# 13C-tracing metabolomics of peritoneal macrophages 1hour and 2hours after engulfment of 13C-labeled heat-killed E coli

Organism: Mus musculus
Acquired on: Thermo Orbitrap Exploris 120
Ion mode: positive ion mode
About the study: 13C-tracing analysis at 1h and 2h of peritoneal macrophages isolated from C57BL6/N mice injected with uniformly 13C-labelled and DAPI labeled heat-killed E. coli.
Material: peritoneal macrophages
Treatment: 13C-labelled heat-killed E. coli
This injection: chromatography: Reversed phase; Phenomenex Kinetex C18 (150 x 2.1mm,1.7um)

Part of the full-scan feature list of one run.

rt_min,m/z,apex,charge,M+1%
3.48,130.134,5.0e4,-,-
3.49,163.098,5.4e5,-,-
3.49,107.061,1.7e5,-,-
3.49,129.066,1.6e5,-,-
3.49,131.082,1.4e5,-,-
3.49,167.093,1.1e5,-,-
3.49,88.076,1.0e5,-,-
3.49,125.071,9.6e4,-,-
3.49,188.093,8.4e4,-,-
3.49,86.079,8.0e4,-,-
3.49,381.352,5.8e4,-,-
3.49,134.071,5.1e4,-,-
3.49,117.066,5.0e4,-,-
3.49,139.123,4.6e4,-,-
3.49,90.977,8.9e5,-,-
3.49,533.382,8.5e4,1,38
3.50,488.873,1.0e5,-,-
3.50,169.108,1.5e5,-,-
3.50,698.499,5.3e4,1,64
3.51,202.109,9.0e4,-,-
3.52,509.364,6.2e4,-,-
3.52,155.129,2.2e5,-,-
3.52,161.082,2.1e5,-,-
3.52,190.109,1.6e5,-,-
3.52,178.109,1.5e5,-,-
3.52,176.093,8.8e4,-,-
3.52,164.043,8.1e4,-,-
3.52,156.077,5.6e4,-,-
3.56,490.384,6.7e4,2,65
3.58,654.516,5.6e4,-,-
3.58,391.284,5.5e4,-,-
3.59,216.125,6.1e4,-,-
3.59,166.117,4.6e4,-,-
3.60,675.518,4.7e4,-,-
3.60,768.588,3.6e5,1,45
3.60,810.598,1.2e5,-,-
3.60,860.615,9.2e4,1,58
3.60,766.572,7.8e4,1,47
3.60,844.620,6.6e4,1,47
3.60,90.977,1.0e6,-,-
3.60,742.573,2.1e5,1,45
3.60,818.604,1.3e5,1,57
3.60,792.588,7.8e4,1,56
3.60,610.489,7.3e4,1,38
3.60,802.537,7.1e4,1,43
3.60,834.599,7.0e4,1,51
3.61,169.108,1.2e5,-,-
3.61,217.120,8.8e4,-,-
3.61,758.558,4.8e4,-,-
3.61,112.520,5.1e4,-,-
3.62,553.390,2.7e5,1,32
3.62,531.408,1.5e5,1,36
3.62,566.463,4.7e4,-,-
3.63,760.446,8.0e4,1,55
3.63,111.020,1.3e6,-,-
3.63,765.401,5.5e4,-,-
3.65,110.522,5.3e4,-,-
3.65,123.079,4.8e5,-,-
3.65,135.079,6.8e4,-,-
3.65,164.101,4.6e4,-,-
3.66,536.504,5.9e4,-,-
3.66,558.486,6.3e4,-,-
3.67,88.112,7.4e5,-,-
3.67,413.266,6.3e5,1,27
3.67,391.284,4.5e5,1,28
3.68,200.093,8.5e4,-,-
3.69,763.606,8.0e5,1,51
3.69,434.324,2.0e5,1,28
3.69,462.852,8.2e4,-,-
3.69,518.376,6.1e4,-,-
3.69,563.069,4.9e4,3,107
3.70,87.092,6.8e5,-,-
3.70,473.318,3.5e5,1,29
3.70,388.342,2.8e5,1,26
3.70,550.629,2.3e5,1,46
3.70,99.092,2.1e5,-,-
3.70,326.877,1.6e5,-,-
3.70,490.345,1.4e5,-,-
3.70,142.098,1.0e5,-,-
3.70,424.488,1.0e5,-,-
3.70,770.510,9.9e4,-,-
3.70,541.356,9.8e4,-,-
3.70,101.108,9.6e4,-,-
3.70,784.579,9.3e4,-,-
3.70,142.134,7.0e4,-,-
3.70,70.065,6.8e4,-,-
3.70,127.106,4.9e4,-,-
3.70,340.394,4.7e5,-,-
3.70,495.300,2.6e5,1,29
3.70,748.528,2.4e5,-,-
3.70,368.425,1.1e5,-,-
3.70,696.650,8.6e4,-,-
3.70,780.591,8.4e4,1,50
3.70,515.892,7.1e4,-,-
3.70,461.285,6.0e4,-,-
3.70,505.863,5.6e4,-,-
3.70,583.879,5.0e4,-,-
3.70,792.492,4.9e4,-,-
3.70,259.191,4.8e4,-,-
3.70,98.325,4.7e4,-,-
3.70,764.523,3.8e5,1,48
3.70,409.272,2.6e5,-,-
3.70,243.942,2.3e5,-,-
3.70,286.907,2.1e5,-,-
3.70,786.505,1.6e5,1,50
3.70,107.967,1.6e5,-,-
3.70,184.889,1.3e5,-,-
3.70,416.373,1.2e5,-,-
3.70,788.233,1.2e5,1,66
3.70,447.904,1.1e5,-,-
3.70,311.929,1.0e5,-,-
3.70,388.851,9.7e4,-,-
3.70,530.839,7.7e4,-,-
3.70,379.917,7.6e4,-,-
3.70,103.087,7.4e4,-,-
3.70,301.075,7.1e4,-,-
3.70,808.487,6.9e4,-,-
3.70,548.394,6.6e4,3,68
3.70,369.888,6.2e4,-,-
3.70,378.822,5.3e4,-,-
3.71,430.914,1.4e6,1,7
3.71,284.910,5.8e5,-,-
3.71,624.848,3.2e5,-,-
3.71,354.895,2.8e5,-,-
3.71,692.835,2.3e5,-,-
3.71,702.864,1.9e5,-,-
3.71,790.538,1.8e5,1,50
3.71,274.881,1.4e5,-,-
3.71,558.856,1.3e5,-,-
3.71,320.864,1.2e5,-,-
3.71,626.844,1.1e5,-,-
3.71,690.508,1.1e5,-,-
3.71,276.878,1.0e5,-,-
3.71,750.794,9.9e4,-,-
3.71,684.803,9.2e4,-,-
3.71,437.875,8.8e4,-,-
3.71,818.781,7.4e4,-,-
3.71,456.839,7.1e4,-,-
3.71,310.913,7.0e4,-,-
3.71,533.718,7.0e4,-,-
3.71,426.218,6.5e4,-,-
3.71,242.848,6.4e4,-,-
3.71,86.097,5.9e4,-,-
3.71,742.763,5.2e4,-,-
3.71,233.913,4.8e4,-,-
3.71,514.797,4.8e4,-,-
3.71,213.142,1.4e6,1,11
3.71,420.885,9.8e5,1,5
3.71,116.144,9.2e5,1,7
3.71,352.898,8.8e5,-,-
3.71,498.901,8.0e5,1,11
3.71,488.873,7.2e5,1,8
3.71,566.889,4.8e5,1,10
3.71,556.860,4.5e5,-,-
3.71,410.856,3.6e5,-,-
3.71,80.948,3.3e5,-,-
3.71,478.844,2.8e5,-,-
3.71,342.869,2.8e5,-,-
3.71,229.137,2.8e5,1,18
3.71,634.876,2.7e5,-,-
3.71,480.841,2.5e5,-,-
3.71,194.118,2.5e5,-,-
3.71,546.831,2.4e5,-,-
3.71,412.853,2.4e5,-,-
3.71,141.102,2.3e5,-,-
3.71,206.894,2.1e5,-,-
3.71,344.866,2.1e5,-,-
3.71,614.819,1.9e5,-,-
3.71,123.965,1.8e5,-,-
3.71,548.828,1.8e5,-,-
3.71,682.806,1.5e5,-,-
3.71,760.823,1.5e5,-,-
3.71,82.945,1.5e5,-,-
3.71,103.956,1.3e5,-,-
3.71,616.816,1.3e5,-,-
3.71,208.891,1.2e5,-,-
3.71,252.876,1.2e5,-,-
3.71,400.828,1.2e5,-,-
3.71,468.815,1.2e5,-,-
3.71,402.825,1.1e5,-,-
3.71,536.802,1.0e5,-,-
3.71,232.897,1.0e5,-,-
3.71,828.810,1.0e5,-,-
3.71,770.851,9.9e4,-,-
3.71,470.812,9.9e4,-,-
3.71,538.799,9.9e4,-,-
3.71,167.118,8.7e4,-,-
3.71,108.081,8.6e4,-,-
3.71,446.888,8.5e4,-,-
3.71,674.774,7.5e4,-,-
3.71,192.138,7.4e4,-,-
3.71,672.778,7.4e4,-,-
3.71,694.832,7.2e4,-,-
3.71,752.791,6.9e4,-,-
3.71,471.105,6.9e4,-,-
3.71,378.900,6.7e4,-,-
3.71,740.765,6.0e4,-,-
3.71,473.103,5.7e4,-,-
3.71,239.175,5.5e4,-,-
3.71,771.514,5.3e4,-,-
